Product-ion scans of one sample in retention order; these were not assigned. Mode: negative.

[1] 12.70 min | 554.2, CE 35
medium: 307.4 / 339.5 / 373.3
tall: 309.8 / 349.4 / 365.3 / 367.4 / 370.2 / 389.4 / 405.4 / 409.4 / 413.5 / 433.4 / 473.6 / 489.5 / 493.5 / 507.9 / 513.5

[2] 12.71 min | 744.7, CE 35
short: 330.6 / 398.5 / 408.7
medium: 254.8 / 282.6
tall: 280.7

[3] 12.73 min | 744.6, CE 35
short: 254.8 / 281.8 / 326.2 / 477.5
medium: 309.0 / 479.8 / 744.4
tall: 280.6 / 282.6

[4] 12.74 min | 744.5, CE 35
short: 407.7
tall: 280.6 / 281.6 / 282.6

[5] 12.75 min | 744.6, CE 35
short: 282.3
medium: 281.5
tall: 280.5 / 282.9

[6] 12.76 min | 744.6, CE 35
short: 254.6 / 283.7 / 308.8 / 461.9
medium: 281.4 / 282.6 / 479.7 / 744.2
tall: 280.7

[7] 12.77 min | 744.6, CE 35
short: 281.6 / 282.2
tall: 280.6 / 282.7

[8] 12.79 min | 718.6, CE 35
medium: 255.5 / 453.4 / 582.5
tall: 254.9 / 400.4

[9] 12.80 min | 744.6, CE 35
short: 333.4
medium: 281.5 / 308.5
tall: 280.5 / 282.4

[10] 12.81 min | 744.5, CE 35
short: 279.9 / 281.6
medium: 254.6
tall: 280.7 / 282.5

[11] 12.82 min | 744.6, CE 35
short: 254.6 / 281.7 / 308.7 / 309.7
medium: 255.1 / 282.5 / 479.5
tall: 280.5

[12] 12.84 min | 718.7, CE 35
short: 281.7 / 322.2 / 434.4 / 450.5 / 453.8 / 454.4 / 534.4
medium: 280.7 / 282.6 / 430.3 / 479.8 / 638.9
tall: 254.6

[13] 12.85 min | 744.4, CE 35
short: 282.4 / 308.7 / 461.6 / 480.3
medium: 281.8 / 282.7 / 479.7
tall: 280.6 / 744.2

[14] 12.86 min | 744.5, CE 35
short: 254.7 / 491.6
medium: 282.3 / 282.9
tall: 280.6

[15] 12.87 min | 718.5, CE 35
short: 281.4 / 383.3 / 387.8 / 402.5 / 461.7 / 538.3 / 594.6 / 663.2
medium: 255.8 / 348.3 / 394.9
tall: 254.5 / 282.6 / 479.6 / 718.3

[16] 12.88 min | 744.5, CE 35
short: 254.5 / 282.0
tall: 280.7 / 282.6

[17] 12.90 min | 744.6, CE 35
short: 254.6 / 286.5 / 307.3 / 308.9
medium: 282.4
tall: 280.8

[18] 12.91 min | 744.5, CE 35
short: 282.1
medium: 254.6 / 282.6
tall: 280.6

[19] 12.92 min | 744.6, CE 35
short: 254.3 / 254.8 / 281.7
tall: 280.6 / 282.6

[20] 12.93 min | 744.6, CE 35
short: 255.0 / 410.4
medium: 254.4 / 281.8 / 282.6 / 308.7 / 310.9
tall: 280.8

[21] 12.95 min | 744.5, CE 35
short: 282.5 / 308.8 / 506.1
tall: 280.6

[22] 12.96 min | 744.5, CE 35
tall: 254.5 / 280.5 / 282.6

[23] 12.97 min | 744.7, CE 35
short: 281.7 / 308.4 / 461.8 / 505.8
medium: 254.6 / 282.6
tall: 280.6 / 479.9

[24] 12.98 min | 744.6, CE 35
medium: 254.6 / 282.8
tall: 280.6

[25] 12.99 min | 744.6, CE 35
short: 284.2 / 308.7 / 481.5
medium: 254.6
tall: 280.7 / 282.7

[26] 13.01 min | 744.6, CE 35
short: 254.6 / 282.6
tall: 280.7

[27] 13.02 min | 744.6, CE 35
short: 308.7
medium: 254.4
tall: 280.6 / 282.6

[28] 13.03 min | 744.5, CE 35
short: 281.6
medium: 282.6 / 479.7 / 744.2
tall: 254.5 / 280.6

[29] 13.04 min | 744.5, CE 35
short: 254.2
tall: 280.6 / 282.7

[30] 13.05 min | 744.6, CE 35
short: 281.6 / 283.4
medium: 254.4 / 254.9 / 280.3
tall: 280.8 / 282.6

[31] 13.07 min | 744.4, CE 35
short: 505.7
medium: 282.5 / 479.7 / 744.1
tall: 254.7 / 280.6

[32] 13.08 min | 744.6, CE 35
short: 255.0 / 505.9
medium: 254.4 / 479.8 / 744.2
tall: 280.6 / 282.5

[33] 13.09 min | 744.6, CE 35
medium: 254.3 / 254.7 / 281.5
tall: 280.6 / 282.5

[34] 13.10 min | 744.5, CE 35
short: 224.8 / 380.3
medium: 281.7 / 282.6
tall: 254.6 / 280.6

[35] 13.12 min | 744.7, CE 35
short: 309.0 / 324.3 / 334.8
tall: 254.9 / 280.7 / 282.6

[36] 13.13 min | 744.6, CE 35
short: 281.8 / 355.1
medium: 283.5
tall: 254.4 / 280.5 / 282.7

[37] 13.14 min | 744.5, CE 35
short: 282.1
medium: 254.6 / 282.8
tall: 280.6

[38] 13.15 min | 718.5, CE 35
short: 350.5 / 470.3
tall: 254.6

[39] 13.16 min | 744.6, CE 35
short: 253.8 / 254.3 / 254.7 / 308.9
medium: 281.8
tall: 280.6 / 282.5

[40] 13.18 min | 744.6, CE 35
short: 171.8 / 252.7 / 255.2 / 280.1 / 281.6 / 282.1 / 286.1 / 308.5 / 310.0 / 461.9 / 477.8 / 480.4 / 505.8
medium: 744.2
tall: 254.7 / 280.6 / 282.7 / 479.8

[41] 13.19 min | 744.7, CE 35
short: 281.8 / 308.7 / 408.5 / 459.7 / 461.9 / 477.7
medium: 282.6 / 506.1
tall: 254.6 / 280.7 / 479.8

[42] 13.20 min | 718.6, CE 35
short: 282.8 / 718.2
tall: 254.6

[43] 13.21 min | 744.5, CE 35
short: 308.7 / 462.0 / 477.8 / 478.7 / 506.0 / 744.5
medium: 281.7 / 479.9
tall: 254.6 / 280.7 / 282.6

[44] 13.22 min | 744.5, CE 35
short: 540.5
tall: 254.4 / 280.6 / 282.7

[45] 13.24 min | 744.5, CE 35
short: 252.4
tall: 254.5 / 280.6 / 282.7

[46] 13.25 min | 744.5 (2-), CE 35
short: 281.8 / 461.8 / 511.0 / 744.1
medium: 282.7 / 479.9
tall: 254.5 / 280.6

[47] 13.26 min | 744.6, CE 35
short: 223.4 / 388.4 / 440.7 / 459.7 / 461.7 / 505.8
medium: 282.4 / 308.3 / 479.7 / 744.2
tall: 254.8 / 280.6

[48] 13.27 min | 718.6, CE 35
short: 255.9 / 282.5 / 466.6 / 468.6 / 479.8 / 638.7
medium: 718.3
tall: 254.6

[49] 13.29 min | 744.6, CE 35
short: 310.0 / 435.4
medium: 254.9 / 282.6
tall: 280.6

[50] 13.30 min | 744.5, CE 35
short: 281.7 / 328.5
medium: 282.5 / 308.7 / 520.8
tall: 254.8 / 280.7

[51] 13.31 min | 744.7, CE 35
short: 451.5
medium: 254.5 / 254.9
tall: 280.6 / 282.7

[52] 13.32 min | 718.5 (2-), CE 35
short: 461.7 / 598.7
medium: 479.7 / 718.2
tall: 254.6

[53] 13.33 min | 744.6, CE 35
short: 414.4
medium: 254.1 / 282.6
tall: 254.6 / 280.4 / 280.9

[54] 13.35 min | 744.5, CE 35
short: 254.4 / 320.6 / 505.9
medium: 254.7 / 282.8 / 479.7 / 744.1
tall: 280.6

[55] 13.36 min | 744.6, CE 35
short: 254.3 / 281.9 / 440.4 / 524.6
medium: 254.8
tall: 280.6 / 282.6

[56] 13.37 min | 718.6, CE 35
short: 282.6 / 358.5 / 451.8 / 461.7 / 549.6 / 658.1 / 718.2
medium: 479.8
tall: 254.6

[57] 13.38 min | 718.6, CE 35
short: 374.4 / 402.6 / 428.4 / 434.4
medium: 255.5
tall: 254.6

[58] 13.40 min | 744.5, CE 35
short: 281.7 / 505.8
medium: 282.6 / 479.7 / 744.2
tall: 254.6 / 280.7

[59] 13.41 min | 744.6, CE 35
short: 308.7 / 477.6 / 479.7
medium: 254.4 / 282.6 / 505.8 / 744.3
tall: 254.9 / 280.7

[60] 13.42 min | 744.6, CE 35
short: 281.6 / 474.6 / 505.8
medium: 282.8 / 479.7
tall: 254.7 / 280.6

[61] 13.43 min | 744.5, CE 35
short: 255.4 / 432.1
tall: 254.6 / 280.6 / 282.6

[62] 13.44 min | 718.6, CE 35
medium: 479.7
tall: 254.6

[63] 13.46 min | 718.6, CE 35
short: 255.3 / 340.6 / 362.5 / 406.5 / 416.4 / 426.3 / 454.5 / 499.3 / 510.5 / 514.7 / 538.6
tall: 254.6

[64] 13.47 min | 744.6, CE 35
short: 167.4 / 254.3 / 281.3 / 342.9 / 414.3 / 423.6 / 439.1 / 472.4 / 492.6
medium: 254.6 / 281.9 / 282.6
tall: 280.6

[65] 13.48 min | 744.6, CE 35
short: 282.7 / 308.7 / 477.6 / 479.8 / 678.7
medium: 505.7
tall: 254.7 / 280.5

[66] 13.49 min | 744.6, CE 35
short: 252.5 / 281.1 / 458.4
medium: 254.6 / 281.7 / 479.7 / 744.5
tall: 280.6 / 282.6

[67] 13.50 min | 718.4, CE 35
medium: 479.8 / 718.2
tall: 254.6

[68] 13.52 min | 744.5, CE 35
short: 254.9
medium: 282.7
tall: 254.4 / 280.7

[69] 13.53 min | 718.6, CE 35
short: 280.6 / 374.7 / 398.6 / 464.4 / 474.6 / 554.8 / 658.6
medium: 479.8 / 718.3
tall: 254.6

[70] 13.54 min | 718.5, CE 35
tall: 254.5

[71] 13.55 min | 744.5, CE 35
short: 283.5 / 508.5 / 744.5
medium: 282.7 / 479.7 / 505.8 / 744.1
tall: 254.5 / 280.5

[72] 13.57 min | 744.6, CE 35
short: 252.4 / 308.7 / 616.2
medium: 282.7
tall: 254.5 / 280.6

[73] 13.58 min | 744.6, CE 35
short: 254.9 / 284.9 / 316.6 / 404.3 / 434.6 / 472.5
medium: 282.4 / 460.4
tall: 254.4 / 280.6

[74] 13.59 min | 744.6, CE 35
short: 420.1
medium: 282.4 / 452.7
tall: 254.4 / 280.6

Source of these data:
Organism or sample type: Mus musculus
MS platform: ABI Sciex 5500 QTrap
Method: EMS with IDA, negative mode, C18
Material: embryonic eye lens
Genotype: Gpx4 knockout
Time: embryonic day 18.5
This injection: chromatography: Reversed phase; Thermo Accucore C18 (100 x 4.6mm, 2um)
Data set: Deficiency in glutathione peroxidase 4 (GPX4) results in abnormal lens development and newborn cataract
